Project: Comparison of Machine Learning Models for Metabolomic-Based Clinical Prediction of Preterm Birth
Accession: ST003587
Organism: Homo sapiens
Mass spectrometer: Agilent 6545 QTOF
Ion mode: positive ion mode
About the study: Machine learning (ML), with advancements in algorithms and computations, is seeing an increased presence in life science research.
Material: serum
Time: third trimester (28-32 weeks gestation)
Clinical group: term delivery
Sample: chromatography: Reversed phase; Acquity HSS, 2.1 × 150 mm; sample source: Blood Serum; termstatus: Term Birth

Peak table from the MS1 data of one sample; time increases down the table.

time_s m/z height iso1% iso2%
656 280.160 4.0e2 - -
656 579.291 5.1e2 - -
657 324.216 1.4e3 23 -
657 327.250 4.3e2 - -
657 149.024 1.6e3 - -
657 523.861 1.1e3 - -
657 432.278 4.0e2 - -
658 411.093 1.2e3 35 -
658 527.342 4.1e2 - -
659 402.263 4.0e2 - -
660 621.901 5.7e2 - -
660 92.503 4.5e2 - -
661 253.143 8.6e2 - -
661 618.921 5.4e2 - -
661 347.160 5.2e2 - -
661 309.205 7.1e2 - -
662 354.263 2.5e3 23 -
662 795.542 5.5e2 - -
662 409.768 5.0e2 - -
662 353.207 4.7e2 - -
663 279.156 1.7e3 - -
663 621.399 9.0e2 - -
663 547.380 4.2e2 - -
663 504.326 2.0e3 - -
663 605.422 4.2e2 - -
663 409.266 9.0e2 - -
664 504.828 1.0e3 35 -
664 503.354 6.8e2 - -
665 327.229 9.2e2 - -
665 501.848 8.9e2 - -
665 319.224 3.9e2 - -
665 331.223 9.0e2 - -
666 599.386 1.2e3 22 -
666 502.350 5.6e2 - -
666 459.328 9.7e2 - -
666 340.393 5.2e2 - -
666 415.302 1.6e3 - -
667 596.908 6.9e2 - -
667 371.276 1.8e3 20 -
667 599.888 6.9e2 - -
667 186.584 5.0e2 - -
669 597.410 4.4e2 - -
671 480.337 4.1e2 - -
671 392.191 3.9e2 - -
671 482.314 1.6e3 22 -
672 361.177 2.3e3 20 -
672 297.240 4.5e2 - -
673 479.835 7.6e2 - -
673 101.071 3.9e2 - -
674 577.373 1.0e3 69 -
674 482.815 7.6e2 - -
674 366.206 5.0e2 - -
675 574.895 8.5e2 - -
675 751.516 6.2e2 - -
676 349.177 1.4e3 26 -
677 391.187 1.3e3 21 -
678 672.433 4.1e2 - -
678 211.112 4.8e2 - -
678 439.188 9.2e2 - -
678 441.183 4.1e2 - -
679 385.169 6.5e2 - -
679 463.302 5.0e2 - -
680 460.300 1.1e3 52 -
680 375.249 5.5e2 - -
680 507.328 5.2e2 - -
680 457.822 5.1e2 - -
680 361.177 1.8e3 26 -
680 321.239 5.2e2 - -
680 331.223 4.1e2 - -
681 419.276 5.7e2 - -
682 555.360 1.0e3 53 -
682 552.882 6.7e2 64 -
682 650.420 4.4e2 - -
684 186.981 4.0e2 - -
685 98.961 4.5e2 - -
685 362.180 4.1e2 - -
685 649.448 4.1e2 - -
686 313.213 1.9e3 19 -
687 438.287 4.9e2 - -
687 605.422 4.9e2 - -
687 327.228 1.0e3 - -
688 723.428 5.5e2 - -
689 186.981 4.1e2 - -
689 321.239 5.6e2 - -
690 561.396 6.4e2 - -
690 325.214 5.5e2 - -
691 533.347 8.0e2 70 -
691 517.370 6.0e2 - -
691 530.869 5.3e2 - -
691 303.231 5.2e2 - -
692 233.190 7.3e2 - -
692 473.344 5.1e2 - -
694 429.318 5.7e2 - -
696 107.966 4.1e2 - -
697 511.334 6.9e2 - -
697 606.394 4.6e2 71 -
697 80.940 3.9e2 - -
697 512.502 1.8e3 32 -
698 508.856 5.6e2 - -
699 511.835 4.2e2 - -
700 101.071 4.4e2 - -
700 145.985 4.4e2 - -
702 549.338 5.5e2 - -
702 311.218 4.4e2 - -
705 297.240 1.8e3 18 -
705 315.229 6.2e2 - -
705 584.381 4.2e2 - -
706 341.265 1.3e3 - -
706 385.291 3.9e2 - -
706 332.279 5.9e2 - -
707 199.169 7.0e2 - -
707 481.349 4.0e2 - -
707 111.020 5.7e2 - -
707 111.117 5.0e2 - -
707 489.321 5.5e2 - -
710 303.231 5.6e2 - -
710 359.151 4.9e2 - -
710 313.234 7.0e2 - -
711 123.964 3.9e2 - -
715 566.621 4.9e2 - -
715 562.367 5.0e2 - -
715 337.148 4.2e2 - -
715 335.150 7.9e2 - -
716 473.285 4.1e2 - -
717 466.533 8.7e2 33 -
718 311.255 1.5e3 - -
719 378.356 4.1e2 - -
719 101.071 4.4e2 - -
720 355.281 9.6e2 - -
721 498.377 4.3e2 - -
721 540.534 2.4e3 37 -
721 460.362 1.0e3 - -
721 509.380 9.8e2 - -
721 531.363 6.4e2 - -
722 489.354 1.7e3 26 -
722 475.302 1.3e3 25 -
722 158.964 1.1e3 - -
722 564.606 8.7e2 - -
722 90.976 9.3e2 - -
722 511.336 6.0e2 - -
722 459.268 1.7e3 - -
722 326.162 8.5e2 - -
722 140.068 6.8e2 - -
722 491.368 5.7e2 - -
722 463.338 5.1e2 - -
722 533.380 4.6e2 - -
723 226.952 1.5e3 - -
723 507.364 4.5e2 - -
723 575.411 5.2e2 - -
724 485.111 2.1e3 35 23
724 475.338 4.5e2 - -
724 508.187 7.1e2 - -
726 487.359 5.6e2 - -
727 80.940 4.0e2 - -
728 121.966 8.2e2 - -
728 103.955 2.0e3 - -
729 399.307 4.4e2 - -
729 124.087 9.9e2 - -
730 105.953 8.2e2 - -
730 443.333 5.9e2 - -
731 101.071 4.0e2 - -
731 460.268 6.2e2 - -
731 274.273 6.8e2 - -
732 385.166 2.4e3 24 36
732 329.246 1.3e3 - -
732 134.118 1.1e3 - -
733 333.276 5.7e2 - -
733 441.200 6.3e2 - -
734 373.210 1.9e3 22 -
734 314.268 1.3e3 - -
734 509.380 5.2e2 - -
734 427.244 4.1e2 - -
735 437.192 4.1e2 - -
735 91.008 4.0e2 - -
735 313.147 4.0e2 - -
735 352.177 2.1e3 20 32
736 90.976 4.3e2 - -
736 535.396 5.0e2 - -
736 379.137 4.2e2 - -
736 311.150 1.1e3 - -
737 247.166 4.1e2 - -
738 490.352 1.0e3 - -
739 520.580 5.2e2 - -
741 224.164 5.2e2 - -
741 429.154 7.9e2 - -
741 305.246 2.0e3 21 -
741 100.112 9.9e2 - -
741 417.198 7.2e2 - -
741 365.159 5.0e2 - -
742 349.210 1.3e3 30 -
742 140.068 9.3e2 - -
742 364.165 5.4e2 - -
742 508.580 4.5e2 - -
743 535.396 6.1e2 - -
744 381.203 4.7e2 - -
745 116.972 9.7e2 - -
745 145.954 7.3e2 - -
745 130.159 4.3e2 - -
745 282.278 4.2e2 - -
745 100.956 4.0e2 - -
746 140.995 6.1e2 - -
746 143.959 2.0e3 - -
746 186.981 1.1e3 - -
746 98.961 9.3e2 - -
746 139.987 6.1e2 - -
747 99.969 4.5e2 - -
748 548.393 4.4e2 - -
748 568.565 6.6e2 - -
748 525.317 8.3e2 - -
749 727.274 1.5e3 28 -
749 303.153 5.0e2 - -
749 463.338 1.4e3 23 -
749 140.068 1.3e3 - -
749 90.976 1.1e3 - -
749 559.395 8.0e2 - -
749 405.153 7.9e2 - -
749 561.410 6.9e2 - -
749 343.221 5.9e2 - -
749 507.365 4.6e2 - -
749 557.379 1.5e3 33 -
749 513.353 8.2e2 - -
749 437.192 6.6e2 - -
749 485.321 6.3e2 - -
749 341.158 6.0e2 - -
749 393.197 5.5e2 - -
749 579.360 5.3e2 - -
749 266.172 5.1e2 - -
749 461.323 4.8e2 - -
749 491.369 4.0e2 - -
749 353.265 3.9e2 - -
750 489.353 1.5e3 28 -
750 511.336 6.5e2 - -
750 281.247 4.6e2 - -
750 475.337 4.3e2 - -
750 553.344 4.3e2 - -
750 531.362 1.2e3 26 -
750 487.338 8.1e2 - -
750 340.165 5.3e2 - -
751 532.455 4.9e2 - -
752 381.202 5.3e2 - -
753 477.354 5.2e2 - -
755 145.985 4.1e2 - -
755 186.981 1.1e3 - -
755 140.995 4.9e2 - -
755 180.138 4.4e2 - -
755 111.020 4.3e2 - -
755 143.959 1.8e3 - -
756 80.940 3.9e2 - -
757 116.972 9.0e2 - -
757 145.955 8.4e2 - -
757 548.611 4.0e2 - -
757 139.987 5.7e2 - -
762 123.092 1.4e3 - -
762 536.611 4.5e2 - -
763 460.268 5.4e2 - -
764 363.182 1.9e3 21 32
766 130.159 4.3e2 - -
768 408.307 1.0e3 - -
770 502.388 8.0e2 - -
772 414.326 5.0e2 - -
773 430.912 4.6e2 - -
773 469.388 1.4e3 36 -
773 514.445 8.8e2 - -
774 521.418 5.2e2 - -
774 535.332 4.7e2 - -
776 431.383 1.3e3 - -
776 582.205 6.5e2 53 -
776 584.486 6.4e2 - -
777 559.130 6.0e2 - -
777 424.281 5.5e2 - -
777 354.193 4.4e2 - -
777 396.222 4.0e2 - -
777 250.177 7.7e2 - -
777 535.333 7.0e2 - -
777 591.385 6.3e2 - -
777 476.294 4.7e2 - -
777 537.412 1.7e3 29 -
777 559.394 1.0e3 34 -
777 266.172 8.6e2 - -
777 541.385 8.3e2 - -
777 605.376 7.2e2 - -
777 581.376 4.2e2 - -
778 493.325 6.1e2 - -
778 107.966 5.8e2 - -
778 515.369 1.4e3 - -
778 489.354 1.3e3 33 -
778 543.400 5.8e2 - -
778 633.468 3.9e2 - -
778 140.068 9.8e2 - -
778 511.336 6.7e2 - -
778 675.378 6.0e2 - -
778 537.351 5.7e2 - -
778 579.401 4.1e2 - -
778 635.483 4.1e2 - -
779 90.976 2.3e3 - -
779 158.964 2.2e3 - -
779 216.923 8.1e2 - -
779 517.384 4.8e2 - -
779 516.373 4.4e2 - -
780 437.192 6.5e2 - -
780 294.938 5.8e2 - -
780 539.368 5.5e2 - -
781 397.215 6.1e2 - -
782 395.219 1.5e3 - -
783 406.328 1.7e3 26 -
783 514.445 7.6e2 - -
784 184.986 1.3e3 - -
784 116.972 5.1e2 - -
784 186.981 4.5e2 - -
785 105.953 4.5e2 - -
785 460.268 4.5e2 - -
786 243.941 7.2e2 - -
787 557.378 4.4e2 - -
787 517.385 4.0e2 - -
787 513.352 1.5e3 28 -
787 140.068 1.0e3 - -
787 90.976 9.5e2 - -
787 615.458 6.5e2 44 -
787 489.353 4.8e2 - -
787 535.333 4.4e2 - -
787 535.395 1.1e3 27 -
787 617.473 7.7e2 - -
787 589.442 7.2e2 - -
788 607.390 1.4e3 34 -
788 437.192 5.4e2 - -
788 380.208 1.7e3 21 -
789 586.502 8.2e2 - -
789 382.204 6.9e2 - -
790 339.181 5.9e2 - -
792 130.159 4.6e2 - -
792 460.268 5.9e2 - -
792 708.510 4.1e2 - -
794 145.985 4.1e2 - -
794 504.322 4.6e2 - -
794 254.247 4.1e2 - -
797 180.138 4.2e2 - -
807 105.953 7.9e2 - -
810 247.166 3.9e2 - -
824 111.020 4.5e2 - -
824 103.955 1.7e3 - -
828 121.966 6.8e2 - -
831 122.096 4.8e2 - -
833 365.135 1.0e3 - -
837 494.565 5.9e2 - -
842 130.159 4.1e2 - -
844 617.474 1.3e3 42 -
844 460.268 5.5e2 - -
844 640.550 5.3e2 - -
844 708.509 4.6e2 - -
845 519.400 1.5e3 37 -
845 425.246 1.1e3 32 -
845 542.476 9.7e2 34 -
845 382.224 9.0e2 - -
845 274.273 4.4e2 - -
846 90.976 3.9e2 - -
846 424.253 6.5e2 - -
847 388.210 4.3e2 - -
857 124.087 9.0e2 - -
859 522.596 1.2e3 - -
859 123.964 4.0e2 - -
861 523.599 5.4e2 - -
864 413.265 1.9e3 23 -
864 436.341 6.3e2 - -
869 393.297 1.1e3 - -
873 629.233 5.2e2 - -
873 584.261 4.6e2 - -
873 299.139 4.8e2 - -
873 284.115 4.2e2 - -
874 585.269 2.4e3 29 -
880 460.268 4.2e2 - -
880 339.344 4.4e2 - -
881 619.489 1.5e3 34 -
881 130.159 3.9e2 - -
882 338.341 1.8e3 - -
882 139.987 2.5e3 - -
883 99.968 1.6e3 - -
884 93.956 9.5e2 - -
884 147.952 4.7e2 - -
884 78.999 9.6e2 - -
884 84.945 5.9e2 - -
884 126.967 5.7e2 - -
884 112.018 5.2e2 - -
884 75.945 1.7e3 - -
884 77.940 8.6e2 - -
884 176.953 5.9e2 - -
884 119.974 5.2e2 - -
884 100.075 4.3e2 - -
884 125.972 4.2e2 - -
885 284.910 1.6e3 - -
885 118.967 1.4e3 - -
885 69.994 1.1e3 - -
885 117.959 2.1e3 - -
885 117.979 1.2e3 - -
885 161.969 1.1e3 - -
885 160.948 1.0e3 - -
885 141.983 9.8e2 - -
885 92.006 8.0e2 - -
885 95.951 5.8e2 - -
885 92.503 1.1e3 - -
885 133.930 8.8e2 - -
